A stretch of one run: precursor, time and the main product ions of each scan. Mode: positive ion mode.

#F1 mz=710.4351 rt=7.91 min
149.136 63
184.072 126
241.180 80
254.178 49
259.188 75
267.281 47
272.186 160
341.305 52
429.259 59
525.451 999
526.452 232
527.463 142
707.411 53
708.551 47

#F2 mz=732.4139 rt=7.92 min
158.963 134
184.073 171
207.997 999
209.004 129
326.224 106
449.300 164
476.268 96
489.250 105
526.451 98
527.465 105
547.430 400
548.437 124
549.445 103
645.412 215

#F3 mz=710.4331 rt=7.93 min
104.109 86
106.050 88
149.133 73
184.072 379
223.222 54
241.177 152
259.184 63
267.264 118
272.191 81
341.306 129
525.449 999
526.452 462
527.455 109
708.432 61

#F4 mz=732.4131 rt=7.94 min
174.149 102
207.998 999
319.963 107
332.134 102
376.315 108
449.300 115
453.335 130
525.439 119
547.435 344
548.430 127
551.404 105
645.393 124
729.458 138
730.523 124

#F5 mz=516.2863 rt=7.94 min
139.077 188
144.831 227
176.993 289
179.084 224
192.018 191
211.889 215
248.030 375
307.091 209
347.301 212
399.151 184
445.268 999
446.273 280
513.342 270
514.340 224

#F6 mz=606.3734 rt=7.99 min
150.133 735
153.007 686
157.099 715
158.963 676
167.008 794
177.108 568
187.121 686
210.980 597
230.161 725
245.149 666
398.888 706
586.356 656
600.790 706
604.229 999

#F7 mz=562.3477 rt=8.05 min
128.100 826
151.094 826
173.087 919
270.152 879
270.980 733
288.925 799
322.750 932
325.207 959
403.034 719
423.274 799
472.691 853
537.268 879
558.674 706
560.380 999

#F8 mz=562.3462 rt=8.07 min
94.066 491
130.092 535
142.047 491
185.075 622
217.138 473
269.188 464
355.343 464
460.999 473
520.281 473
546.347 500
546.506 464
559.506 464
560.293 517
560.425 999

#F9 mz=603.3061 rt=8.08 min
104.106 224
143.069 221
158.968 180
180.137 215
246.941 188
287.008 203
337.061 284
443.250 389
461.255 180
484.370 227
486.366 182
489.237 206
505.351 999
506.349 440

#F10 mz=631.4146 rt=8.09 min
101.059 880
184.067 850
214.152 835
267.268 999
277.141 790
288.925 835
289.109 760
321.210 954
336.249 895
560.283 805
562.382 850
567.267 835
620.655 790
629.428 924

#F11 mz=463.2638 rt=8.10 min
122.990 179
184.077 153
209.016 155
233.087 119
315.091 133
340.194 133
355.223 999
356.225 555
356.744 121
358.235 138
401.233 133
418.265 124
419.246 124
460.304 131

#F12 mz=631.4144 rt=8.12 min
94.068 619
126.139 727
200.953 608
207.099 651
218.116 586
220.941 706
221.080 662
226.950 999
279.202 662
317.139 597
319.259 586
447.178 673
448.278 619
571.209 586

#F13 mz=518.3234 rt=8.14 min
107.965 504
133.083 470
136.119 445
144.076 520
175.032 436
215.102 487
307.123 428
339.109 621
392.216 462
411.342 655
428.297 638
451.486 420
516.327 999
516.387 554

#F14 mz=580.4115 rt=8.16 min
98.985 326
104.108 531
150.127 222
151.113 260
184.072 999
205.076 212
218.896 198
244.932 243
259.113 205
342.161 208
342.298 333
380.205 225
395.359 212
505.167 215

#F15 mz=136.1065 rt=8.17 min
91.055 146
94.066 177
106.067 146
118.067 121
120.081 966
121.089 999
122.092 151
134.095 282

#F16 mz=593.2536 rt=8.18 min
152.113 830
157.082 662
170.152 662
198.147 778
207.062 999
251.150 662
257.099 778
271.216 739
300.049 700
428.379 934
443.726 648
515.277 674
538.478 791
590.445 999

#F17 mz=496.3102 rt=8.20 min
107.963 112
158.963 216
184.050 108
185.070 100
226.947 376
269.188 102
283.255 106
343.160 130
399.268 113
439.327 138
449.843 126
457.328 999
458.331 214
494.324 151

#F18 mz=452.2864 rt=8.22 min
122.095 970
151.104 999
191.071 912
226.960 811
277.191 854
278.183 811
281.228 883
324.655 796
357.279 883
377.707 898
384.748 825
417.204 811
418.278 883
435.328 970

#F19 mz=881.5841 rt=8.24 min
101.099 477
184.074 999
279.116 433
355.190 595
439.331 536
541.219 617
608.813 448
733.533 404
739.566 426
776.505 411
811.499 617
821.487 455
822.497 455
849.466 411

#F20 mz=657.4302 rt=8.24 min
99.118 725
155.107 930
171.061 752
200.956 752
238.094 752
249.117 739
249.246 835
297.088 876
367.091 972
403.157 808
403.281 999
443.336 821
453.268 780
457.459 752

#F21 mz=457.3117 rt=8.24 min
105.069 166
121.099 154
137.131 174
167.148 227
173.094 146
218.195 149
230.095 168
274.939 154
315.154 146
383.226 185
390.244 146
405.314 146
455.336 999
457.313 258

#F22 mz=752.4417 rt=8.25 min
195.080 150
207.987 170
213.035 156
283.191 296
297.050 148
297.095 167
302.203 164
341.300 161
373.194 148
392.862 167
506.380 156
567.460 999
568.455 646
752.449 178

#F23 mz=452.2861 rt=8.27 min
121.099 749
178.086 832
193.125 735
195.086 832
223.965 749
235.145 916
315.253 999
331.217 846
365.274 805
375.296 735
409.252 777
415.282 860
417.337 805
435.305 805

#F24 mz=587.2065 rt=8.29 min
209.071 307
343.244 293
393.233 389
407.277 280
414.277 280
483.218 568
511.209 935
512.216 339
527.201 912
528.204 999
543.241 926
544.235 523
585.368 316
585.412 280

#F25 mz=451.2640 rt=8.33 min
103.052 370
104.103 298
184.069 331
223.103 435
223.139 422
259.097 370
277.138 474
295.078 298
315.240 311
343.225 999
344.227 506
361.247 305
363.046 370
371.225 409

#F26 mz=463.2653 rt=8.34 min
93.071 238
123.078 217
149.138 278
158.966 278
177.089 282
203.109 217
206.058 217
218.075 205
262.082 229
341.213 213
351.028 242
355.223 999
356.224 348
461.308 262

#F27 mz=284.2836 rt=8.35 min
89.070 233
96.100 225
97.064 303
102.093 999
104.099 225
107.084 217
109.100 233
113.100 254
116.105 606
130.121 462
135.115 299
172.171 413
177.171 373
228.230 246

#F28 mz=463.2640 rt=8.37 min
123.036 162
131.046 162
131.084 154
136.073 157
158.044 145
167.089 179
175.135 148
179.066 179
186.233 188
294.320 250
332.081 145
355.224 999
375.209 196
461.251 148

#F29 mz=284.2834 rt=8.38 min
93.069 497
97.064 307
102.090 999
107.086 307
111.079 374
112.116 329
116.108 904
125.096 257
130.124 519
138.135 313
158.149 257
200.207 368
228.234 346
244.117 296

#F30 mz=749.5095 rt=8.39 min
158.958 429
184.073 999
236.136 411
306.272 506
307.165 500
322.246 370
340.889 417
342.162 411
378.241 364
427.252 394
445.283 447
462.398 400
548.798 406
747.479 529

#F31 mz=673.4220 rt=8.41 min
123.043 841
173.097 736
175.072 762
192.136 710
199.036 736
301.043 881
323.161 710
327.231 946
361.213 907
474.324 736
488.295 736
497.423 999
521.258 815
529.340 723

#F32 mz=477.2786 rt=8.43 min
113.098 88
131.057 101
229.145 91
270.192 83
318.236 85
342.250 92
369.238 999
370.240 205
370.278 85
377.262 88
437.303 107
439.277 86
459.254 83
475.326 158

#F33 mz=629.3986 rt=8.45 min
123.941 653
151.033 544
172.972 544
177.129 682
219.035 752
234.085 485
243.169 583
262.920 544
322.189 702
335.185 485
360.189 593
371.141 504
567.416 485
627.410 999

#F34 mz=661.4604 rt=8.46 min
236.050 487
239.164 529
239.965 487
286.095 604
305.246 705
353.913 562
381.291 999
382.295 470
396.469 865
417.339 479
445.250 487
504.357 571
541.406 479
659.446 806

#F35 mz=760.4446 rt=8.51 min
120.965 153
165.129 78
184.071 153
192.112 79
207.998 999
226.946 130
266.933 84
352.905 83
370.190 76
378.259 79
382.284 95
553.472 160
575.466 375
576.467 119

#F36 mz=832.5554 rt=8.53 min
104.104 262
132.105 377
158.965 270
159.971 270
184.073 780
215.152 309
463.382 266
472.894 343
624.450 279
773.502 279
786.549 999
787.550 390
814.557 343
815.590 403

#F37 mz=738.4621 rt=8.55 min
177.160 54
184.071 112
226.947 78
269.208 131
341.301 55
342.307 55
350.993 51
385.114 49
387.279 50
465.217 48
553.481 999
554.484 327
555.493 101
686.099 53

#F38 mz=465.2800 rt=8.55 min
94.074 327
135.083 405
147.077 313
149.094 285
177.091 999
179.105 345
207.204 285
357.238 971
358.249 709
375.248 295
427.357 391
445.352 350
463.306 410
463.364 290

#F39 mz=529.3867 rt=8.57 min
197.112 930
222.093 725
226.941 808
227.115 725
262.142 698
286.946 808
355.253 671
384.216 780
387.789 999
391.199 616
415.278 616
442.899 904
473.306 630
520.816 671

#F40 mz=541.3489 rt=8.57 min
95.045 288
127.050 356
135.002 305
200.951 999
226.957 672
231.088 305
287.203 288
289.139 316
307.125 327
367.201 367
425.282 339
462.234 288
539.283 356
539.326 350

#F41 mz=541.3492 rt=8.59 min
139.147 577
200.949 999
217.039 532
228.152 495
231.095 458
293.172 467
348.255 467
373.199 458
387.368 458
391.275 504
433.250 458
471.109 523
472.259 642
539.349 495

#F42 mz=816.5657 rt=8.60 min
184.074 999
304.075 193
336.933 252
349.222 197
375.262 180
379.267 180
385.242 334
420.365 233
439.331 190
498.898 210
613.340 187
667.504 200
728.492 203
814.497 262

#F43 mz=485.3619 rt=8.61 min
110.108 733
128.085 999
132.991 898
200.953 809
210.923 721
226.882 746
226.947 619
240.085 569
356.252 683
359.788 582
419.296 569
445.297 860
447.327 569
466.477 721

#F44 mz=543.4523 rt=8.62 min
136.052 235
139.147 242
200.952 424
226.951 216
231.135 212
258.047 265
377.181 254
407.336 204
413.262 223
439.331 208
445.258 272
477.341 272
528.329 246
541.367 999

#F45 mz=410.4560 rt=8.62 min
105.070 495
122.111 571
124.077 561
169.099 999
171.114 856
186.138 609
214.166 514
215.024 704
216.925 580
227.173 542
255.226 780
305.225 514
380.206 504
390.354 514

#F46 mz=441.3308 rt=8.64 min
93.069 690
119.084 784
129.053 784
145.102 702
159.114 678
171.118 773
183.112 642
230.158 761
269.217 713
295.249 999
365.336 808
381.312 690
397.190 654
409.353 725

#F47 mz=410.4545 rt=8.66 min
105.065 448
131.086 456
149.090 472
158.192 911
186.219 999
211.148 551
213.164 528
218.172 479
225.165 488
251.210 575
321.132 464
345.183 464
349.207 536
363.251 583

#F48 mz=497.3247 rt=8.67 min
90.979 408
149.097 343
158.967 999
167.084 430
207.125 481
226.948 590
229.196 452
313.278 437
323.140 343
404.257 328
449.197 416
494.396 394
495.379 445
495.552 408

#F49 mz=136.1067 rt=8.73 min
92.877 100
104.048 123
106.066 328
107.073 120
119.069 140
120.082 638
121.088 999
122.085 105
124.078 123
133.086 147
134.096 105

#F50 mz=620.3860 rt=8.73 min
226.954 999
243.952 856
313.275 770
323.276 785
325.151 785
349.219 756
350.939 899
357.053 827
362.948 699
414.859 742
560.431 756
565.351 799
589.641 728
606.426 728

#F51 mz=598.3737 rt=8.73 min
113.132 703
158.964 913
197.227 641
239.084 641
281.059 641
283.198 679
323.130 691
326.897 728
362.917 777
370.207 679
395.911 641
529.172 740
547.368 999
595.420 740

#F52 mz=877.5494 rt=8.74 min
184.071 500
226.956 999
278.223 378
280.162 408
312.983 408
336.926 438
447.310 359
448.890 365
451.317 932
452.312 585
453.335 573
472.900 597
771.325 353
874.526 451

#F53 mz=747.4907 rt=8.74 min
95.086 683
123.047 561
135.088 621
172.101 805
226.957 999
277.175 621
294.177 612
338.934 581
375.290 612
386.237 621
403.107 713
453.337 795
642.407 570
675.178 642

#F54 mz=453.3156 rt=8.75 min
158.117 422
158.961 422
173.019 535
185.019 597
258.240 505
301.137 515
383.270 453
386.229 505
396.220 371
397.247 402
435.329 700
448.220 391
451.231 402
451.314 999

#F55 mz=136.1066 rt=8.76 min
82.970 99
93.075 108
103.050 86
105.055 84
106.067 355
107.074 130
118.065 181
120.082 567
121.088 999
122.092 306
123.098 102
132.084 84
134.096 340
136.110 280

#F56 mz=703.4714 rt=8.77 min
134.963 325
151.114 354
226.951 999
236.032 308
268.148 320
294.944 605
295.168 308
347.217 320
362.924 828
383.232 342
438.119 417
486.938 314
497.748 314
585.333 417

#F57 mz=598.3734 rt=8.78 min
133.083 495
158.962 999
200.144 514
237.136 669
239.961 495
258.060 651
395.233 523
407.324 568
426.901 559
466.326 486
527.382 514
563.449 495
567.327 577
595.364 504

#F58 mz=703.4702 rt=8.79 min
163.107 183
184.077 180
197.974 197
226.951 999
261.071 211
277.234 204
285.242 280
335.184 221
345.168 180
381.149 194
382.307 180
391.191 242
418.208 225
502.308 180

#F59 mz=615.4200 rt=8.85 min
149.019 870
194.112 999
195.120 838
200.942 966
276.231 999
279.176 822
293.225 789
359.226 838
367.306 838
427.318 822
546.484 999
581.261 805
612.370 918
613.484 902

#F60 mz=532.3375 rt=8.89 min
159.081 772
164.069 787
200.945 818
243.215 742
377.215 954
420.796 802
463.331 893
465.342 787
473.301 711
498.097 863
507.428 893
529.335 999
529.400 742
530.329 772

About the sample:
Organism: Acropora yongei
Acquired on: maXis
Study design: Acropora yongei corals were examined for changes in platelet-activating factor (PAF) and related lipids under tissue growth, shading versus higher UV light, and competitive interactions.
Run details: material: coral tissue extract; method: C18 UPLC, positive ESI, maXis Q-TOF; extract: 70% methanol
Dataset: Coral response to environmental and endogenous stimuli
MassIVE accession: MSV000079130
